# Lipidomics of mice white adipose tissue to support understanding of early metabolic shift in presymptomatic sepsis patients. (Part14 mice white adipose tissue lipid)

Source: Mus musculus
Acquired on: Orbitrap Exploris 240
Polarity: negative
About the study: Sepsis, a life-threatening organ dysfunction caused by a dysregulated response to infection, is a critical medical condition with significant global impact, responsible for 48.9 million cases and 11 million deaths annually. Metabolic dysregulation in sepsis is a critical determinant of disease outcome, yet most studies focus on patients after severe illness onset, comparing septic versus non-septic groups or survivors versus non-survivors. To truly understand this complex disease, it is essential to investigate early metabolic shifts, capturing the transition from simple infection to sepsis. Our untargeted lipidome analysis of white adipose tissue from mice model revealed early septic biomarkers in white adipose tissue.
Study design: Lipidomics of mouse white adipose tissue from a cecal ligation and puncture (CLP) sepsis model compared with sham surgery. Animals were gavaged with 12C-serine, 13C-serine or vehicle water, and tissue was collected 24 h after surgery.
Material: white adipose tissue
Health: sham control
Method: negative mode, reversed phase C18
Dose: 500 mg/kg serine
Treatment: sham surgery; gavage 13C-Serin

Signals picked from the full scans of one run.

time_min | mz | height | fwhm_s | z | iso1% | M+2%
14.67 | 226.966 | 3.6e5 | 4 | - | - | -
14.67 | 1495.360 | 3.2e5 | 6 | 1 | 98 | 90
14.67 | 446.905 | 2.9e5 | 10 | - | - | -
14.67 | 1427.118 | 2.7e5 | 21 | - | - | -
14.67 | 1383.210 | 2.5e5 | 9 | - | - | -
14.67 | 367.598 | 2.4e5 | 3 | 2 | 71 | -
14.67 | 1474.119 | 2.2e5 | 5 | 1 | 94 | -
14.68 | 240.059 | 2.1e6 | 3 | 1 | 12 | -
14.68 | 1173.289 | 1.8e6 | 3 | 1 | 108 | -
14.68 | 203.087 | 1.0e6 | 4 | - | - | -
14.68 | 951.233 | 6.4e5 | 4 | - | - | -
14.68 | 877.214 | 5.9e5 | 5 | 1 | 76 | 79
14.68 | 1099.273 | 5.7e5 | 3 | - | - | -
14.68 | 1239.144 | 3.9e5 | 4 | 1 | 52 | -
14.68 | 203.074 | 3.5e5 | 4 | - | - | -
14.68 | 1026.253 | 2.8e5 | 4 | 1 | 102 | 62
14.68 | 1483.342 | 2.7e5 | 3 | - | - | -
14.68 | 440.888 | 2.5e5 | 7 | - | - | -
14.68 | 1025.251 | 2.4e5 | 5 | - | - | -
14.68 | 1344.264 | 2.3e5 | 8 | - | - | -
14.68 | 1264.142 | 2.2e5 | 4 | - | - | -
14.69 | 1222.131 | 1.4e6 | 4 | 1 | 47 | 16
14.69 | 1312.192 | 9.7e5 | 7 | 1 | 47 | 20
14.69 | 1236.149 | 6.5e5 | 5 | - | - | -
14.69 | 1381.222 | 4.1e5 | 30 | - | - | -
14.69 | 582.880 | 2.8e5 | 5 | - | - | -
14.73 | 1374.247 | 3.0e5 | 5 | 1 | 109 | 96
14.74 | 1298.170 | 3.6e5 | 3 | 1 | 68 | 68
14.74 | 1451.261 | 3.4e5 | 7 | 1 | 88 | -
14.74 | 1314.208 | 2.8e5 | 4 | - | - | -
14.75 | 1499.159 | 3.9e5 | 7 | - | - | -
14.75 | 1434.212 | 3.2e5 | 7 | 1 | 122 | -
14.77 | 713.574 | 2.1e5 | 4 | 1 | 49 | -
14.79 | 1433.212 | 2.3e5 | 7 | - | - | -
14.80 | 1173.289 | 7.3e5 | 4 | 1 | 113 | 106
14.80 | 1324.138 | 2.6e5 | 4 | - | - | -
14.81 | 1225.226 | 7.6e5 | 7 | 1 | 72 | 57
14.81 | 1279.300 | 2.3e5 | 5 | 1 | 78 | 74
14.82 | 1301.245 | 7.1e5 | 7 | 1 | 99 | 107
14.82 | 1414.227 | 5.9e5 | 3 | 1 | 122 | -
14.82 | 1223.227 | 5.4e5 | 6 | 1 | 100 | -
14.83 | 1097.201 | 2.3e6 | 5 | 1 | 100 | 97
14.83 | 1416.224 | 1.0e6 | 3 | 1 | 105 | 87
14.83 | 1285.194 | 7.9e5 | 5 | - | - | -
14.83 | 1426.249 | 7.3e5 | 3 | 1 | 71 | 59
14.83 | 875.144 | 6.2e5 | 6 | 1 | 82 | 70
14.83 | 803.105 | 6.1e5 | 6 | 1 | 67 | 53
14.83 | 1406.192 | 5.2e5 | 3 | 1 | 78 | 84
14.83 | 1405.325 | 4.4e5 | 3 | 1 | 125 | -
14.83 | 1313.209 | 4.3e5 | 8 | - | - | -
14.83 | 1287.193 | 4.3e5 | 5 | - | - | -
14.83 | 1424.249 | 4.2e5 | 3 | 1 | 116 | -
14.83 | 1405.204 | 3.0e5 | 3 | - | - | -
14.83 | 789.145 | 2.6e5 | 5 | - | - | -
14.84 | 1085.128 | 1.1e6 | 6 | 1 | 103 | 109
14.84 | 1177.178 | 1.1e6 | 6 | - | - | -
14.84 | 1440.192 | 9.7e5 | 22 | - | - | -
14.84 | 1025.161 | 9.5e5 | 8 | - | - | -
14.84 | 1175.178 | 9.2e5 | 6 | - | - | -
14.84 | 1179.177 | 4.8e5 | 6 | - | - | -
14.84 | 1254.213 | 4.6e5 | 6 | - | - | -
14.84 | 1115.211 | 3.6e5 | 7 | - | - | -
14.84 | 1117.211 | 3.3e5 | 6 | - | - | -
14.84 | 893.155 | 2.9e5 | 8 | - | - | -
14.84 | 1296.223 | 2.7e5 | 7 | 1 | 81 | 42
14.84 | 1334.363 | 2.1e5 | 3 | 1 | 117 | 74
14.85 | 1456.318 | 5.4e5 | 5 | 1 | 117 | 90
14.85 | 1028.160 | 5.2e5 | 6 | 1 | 57 | 26
14.85 | 1455.317 | 3.7e5 | 4 | - | - | -
14.85 | 1205.174 | 2.3e5 | 5 | 1 | 58 | 37
14.87 | 225.025 | 2.3e6 | 3 | - | - | -
14.87 | 240.059 | 6.0e5 | 5 | 1 | 9 | -
14.87 | 241.056 | 5.5e5 | 3 | - | - | -
14.87 | 951.233 | 5.0e5 | 5 | 1 | 96 | 80
14.87 | 298.047 | 5.0e5 | 4 | - | - | -
14.87 | 1247.307 | 5.0e5 | 3 | 1 | 119 | -
14.87 | 1025.252 | 4.3e5 | 5 | 1 | 74 | 90
14.87 | 1322.329 | 4.0e5 | 3 | 1 | 99 | 90
14.87 | 1487.291 | 3.2e5 | 8 | 1 | 140 | -
14.87 | 299.043 | 3.1e5 | 4 | - | - | -
14.87 | 877.213 | 2.7e5 | 6 | - | - | -
14.87 | 997.076 | 2.4e5 | 7 | 1 | 66 | -
14.88 | 746.138 | 3.8e5 | 4 | - | - | -
14.88 | 1321.328 | 2.8e5 | 4 | - | - | -
14.90 | 694.635 | 1.1e6 | 4 | 1 | 49 | 15
14.90 | 684.607 | 2.7e5 | 5 | 1 | 37 | 30
14.91 | 1441.191 | 1.1e6 | 21 | 1 | 76 | 61
14.91 | 1439.192 | 6.3e5 | 22 | - | - | -
14.92 | 1379.227 | 2.3e5 | 49 | - | - | -
14.93 | 1374.248 | 2.3e5 | 9 | - | - | -
14.94 | 1375.246 | 3.2e5 | 9 | 1 | 80 | 63
14.95 | 1451.261 | 2.4e5 | 9 | 1 | 140 | -
14.96 | 1303.243 | 4.7e5 | 5 | 1 | 65 | 41
14.96 | 461.116 | 4.4e5 | 6 | 1 | 44 | 25
14.96 | 1301.244 | 3.7e5 | 5 | - | - | -
14.96 | 1225.226 | 3.5e5 | 6 | 1 | 91 | 64
14.96 | 1223.228 | 2.6e5 | 5 | 1 | 104 | -
14.96 | 1165.259 | 2.5e5 | 4 | 1 | 70 | 64
14.96 | 1241.278 | 2.5e5 | 5 | 1 | 111 | -
14.96 | 1435.213 | 2.2e5 | 8 | 1 | 103 | 100
14.98 | 1372.196 | 3.6e5 | 3 | - | - | -
14.98 | 1380.226 | 3.4e5 | 26 | - | - | -
14.98 | 1382.222 | 3.4e5 | 13 | 1 | 80 | 46
14.98 | 1373.180 | 2.7e5 | 3 | 1 | 81 | -
15.05 | 743.139 | 1.4e6 | 8 | 1 | 69 | 54
15.06 | 224.027 | 1.8e6 | 3 | 1 | 7 | 5
15.06 | 297.047 | 1.6e6 | 3 | - | - | -
15.06 | 1277.301 | 5.7e5 | 7 | 1 | 112 | -
15.06 | 240.058 | 4.4e5 | 3 | - | - | -
15.06 | 965.194 | 2.9e5 | 15 | 1 | 87 | 85
15.07 | 313.078 | 2.2e6 | 4 | 1 | 22 | 14
15.07 | 225.025 | 1.4e6 | 3 | - | - | -
15.07 | 1322.329 | 4.0e5 | 4 | 1 | 113 | 84
15.07 | 1025.253 | 3.6e5 | 4 | 1 | 83 | 82
15.07 | 241.056 | 3.5e5 | 4 | - | - | -
15.07 | 298.047 | 3.0e5 | 3 | - | - | -
15.07 | 1487.289 | 2.9e5 | 15 | - | - | -
15.07 | 1321.329 | 2.7e5 | 4 | - | - | -
15.07 | 1099.273 | 2.6e5 | 4 | 1 | 92 | 93
15.07 | 299.043 | 2.2e5 | 3 | - | - | -
15.07 | 953.232 | 2.2e5 | 5 | - | - | -
15.20 | 1469.946 | 2.7e5 | 4 | 1 | 97 | 49
15.22 | 1447.965 | 1.1e6 | 5 | 1 | 87 | 43
15.23 | 1427.320 | 2.2e5 | 9 | 1 | 124 | -
15.25 | 239.060 | 2.2e6 | 4 | - | - | -
15.25 | 313.078 | 1.4e6 | 4 | 1 | 26 | 14
15.25 | 224.027 | 1.2e6 | 4 | 1 | 9 | 5
15.25 | 297.047 | 9.1e5 | 4 | - | - | -
15.25 | 225.025 | 8.9e5 | 4 | - | - | -
15.25 | 1025.162 | 4.5e5 | 5 | 1 | 89 | 90
15.25 | 240.059 | 2.8e5 | 4 | - | - | -
15.25 | 1100.272 | 2.5e5 | 4 | 1 | 91 | 60
15.25 | 1099.271 | 2.3e5 | 4 | - | - | -
15.25 | 241.056 | 2.3e5 | 4 | - | - | -
15.42 | 239.060 | 1.3e6 | 5 | - | - | -
15.42 | 313.078 | 8.7e5 | 5 | 1 | 23 | 13
15.42 | 224.027 | 6.6e5 | 3 | 1 | 9 | 6
15.42 | 297.047 | 5.4e5 | 4 | - | - | -
15.42 | 225.025 | 5.2e5 | 4 | - | - | -
15.43 | 1472.271 | 2.3e5 | 30 | - | - | -
15.44 | 1449.980 | 3.3e5 | 5 | 1 | 98 | 44
15.47 | 1470.273 | 2.2e5 | 29 | 1 | 122 | -
15.58 | 224.027 | 3.8e5 | 4 | 1 | 9 | -
15.58 | 297.047 | 3.7e5 | 4 | - | - | -
15.58 | 225.025 | 2.8e5 | 4 | - | - | -
15.71 | 297.047 | 2.4e5 | 4 | - | - | -
15.72 | 223.028 | 1.8e6 | 4 | - | - | -
15.72 | 224.027 | 2.4e5 | 4 | 1 | 10 | -
15.86 | 223.028 | 1.7e6 | 5 | - | - | -
15.86 | 224.027 | 2.3e5 | 5 | - | - | -
15.90 | 207.837 | 2.7e5 | 6 | - | - | -
15.90 | 205.840 | 2.6e5 | 6 | - | - | -
16.13 | 223.028 | 1.1e6 | 5 | - | - | -
16.16 | 205.840 | 4.3e5 | 7 | - | - | -
16.16 | 219.845 | 3.4e5 | 12 | - | - | -
16.16 | 221.025 | 3.0e5 | 9 | 1 | 5 | -
16.17 | 207.837 | 4.2e5 | 9 | - | - | -
16.41 | 263.889 | 2.2e5 | 223 | - | - | -
16.42 | 206.973 | 1.2e6 | 7 | 1 | 4 | 2
16.42 | 205.840 | 4.4e5 | 6 | - | - | -
16.42 | 207.837 | 4.4e5 | 7 | - | - | -
16.42 | 221.025 | 3.1e5 | 7 | 1 | 7 | -
16.42 | 261.892 | 3.1e5 | 268 | - | - | -
16.42 | 239.949 | 2.7e5 | 5 | - | - | -
16.42 | 221.842 | 2.4e5 | 7 | - | - | -
16.42 | 215.868 | 2.3e5 | 38 | - | - | -
16.42 | 229.921 | 2.3e5 | 12 | - | - | -
20.25 | 333.938 | 2.3e5 | 150 | - | - | -
20.68 | 374.906 | 2.2e5 | 122 | - | - | -
20.90 | 442.894 | 2.2e5 | 106 | - | - | -
20.98 | 306.919 | 3.4e5 | 169 | - | - | -
20.98 | 510.881 | 2.1e5 | 102 | - | - | -
20.99 | 238.932 | 2.9e5 | 199 | - | - | -
21.00 | 439.888 | 4.3e5 | 12 | - | - | -
21.00 | 507.876 | 3.1e5 | 12 | - | - | -
21.00 | 643.850 | 3.1e5 | 7 | - | - | -
21.00 | 575.863 | 2.5e5 | 6 | - | - | -
21.00 | 646.856 | 2.1e5 | 51 | - | - | -
21.01 | 235.926 | 1.2e6 | 11 | - | - | -
21.01 | 202.079 | 9.6e5 | 10 | 1 | 12 | -
21.01 | 371.901 | 5.9e5 | 9 | - | - | -
21.01 | 498.915 | 3.0e5 | 7 | 1 | 21 | 26
21.01 | 779.825 | 2.9e5 | 5 | - | - | -
21.01 | 711.837 | 2.3e5 | 6 | - | - | -
21.01 | 578.869 | 2.2e5 | 91 | - | - | -
21.01 | 343.994 | 2.2e5 | 12 | - | - | -
21.02 | 316.948 | 1.7e6 | 7 | 1 | 5 | -
21.02 | 452.922 | 1.2e6 | 7 | 1 | 9 | 4
21.02 | 588.897 | 1.2e6 | 5 | 1 | 11 | -
21.02 | 656.885 | 7.1e5 | 5 | 1 | 12 | -
21.02 | 430.928 | 4.3e5 | 7 | 1 | 21 | 12
21.02 | 792.859 | 3.9e5 | 5 | 1 | 20 | -
21.02 | 203.087 | 3.9e5 | 8 | - | - | -
21.02 | 634.890 | 3.8e5 | 5 | 1 | 31 | 15
21.02 | 672.858 | 3.5e5 | 5 | - | - | -
21.02 | 786.841 | 3.3e5 | 7 | 1 | 19 | -
21.02 | 860.847 | 2.7e5 | 5 | - | - | -
21.02 | 770.865 | 2.3e5 | 6 | 1 | 25 | -
21.02 | 928.835 | 2.3e5 | 4 | - | - | -
21.03 | 248.960 | 1.8e6 | 10 | - | - | -
